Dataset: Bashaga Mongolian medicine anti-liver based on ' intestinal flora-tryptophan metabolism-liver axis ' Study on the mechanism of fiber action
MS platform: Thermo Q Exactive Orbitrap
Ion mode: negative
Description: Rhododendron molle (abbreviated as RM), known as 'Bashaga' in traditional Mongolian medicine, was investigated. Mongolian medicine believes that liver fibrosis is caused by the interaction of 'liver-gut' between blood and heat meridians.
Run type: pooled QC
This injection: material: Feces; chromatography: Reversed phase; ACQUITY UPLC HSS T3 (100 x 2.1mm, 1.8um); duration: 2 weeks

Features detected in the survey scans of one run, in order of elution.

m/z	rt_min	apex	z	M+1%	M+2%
361.239	7.02	2.3e4	-	-	-
523.305	7.06	3.1e5	1	32	-
521.294	7.06	1.7e5	1	34	-
489.322	7.06	1.4e5	-	-	-
484.274	7.06	1.3e5	-	-	-
293.249	7.06	1.1e5	-	-	-
237.149	7.06	9.1e4	-	-	-
370.839	7.06	7.9e4	-	-	-
199.886	7.06	7.9e4	-	-	-
441.301	7.06	7.0e4	-	-	-
525.289	7.06	6.6e4	-	-	-
292.869	7.06	4.6e4	-	-	-
364.253	7.06	4.4e4	-	-	-
526.292	7.06	4.4e4	-	-	-
242.887	7.06	3.2e4	-	-	-
485.255	7.06	3.2e4	-	-	-
241.793	7.06	2.8e4	-	-	-
295.228	7.09	3.8e5	1	20	-
481.263	7.09	1.3e5	-	-	-
647.362	7.09	5.9e4	-	-	-
337.239	7.09	4.4e4	-	-	-
471.332	7.09	4.1e4	-	-	-
538.328	7.09	3.2e4	-	-	-
505.354	7.09	3.1e4	-	-	-
209.918	7.09	3.0e4	-	-	-
130.040	7.09	2.9e4	-	-	-
252.916	7.09	2.7e4	-	-	-
316.814	7.09	2.6e4	-	-	-
337.877	7.09	2.6e4	-	-	-
246.895	7.09	2.5e4	-	-	-
540.331	7.13	4.8e5	-	-	-
482.252	7.13	4.4e5	1	26	-
577.276	7.13	1.1e5	-	-	-
205.839	7.13	8.5e4	-	-	-
127.869	7.13	3.7e4	-	-	-
163.003	7.13	3.5e4	-	-	-
217.865	7.13	3.1e4	-	-	-
433.332	7.17	3.7e5	1	34	-
461.327	7.17	2.8e5	-	-	-
655.346	7.17	1.8e5	1	39	-
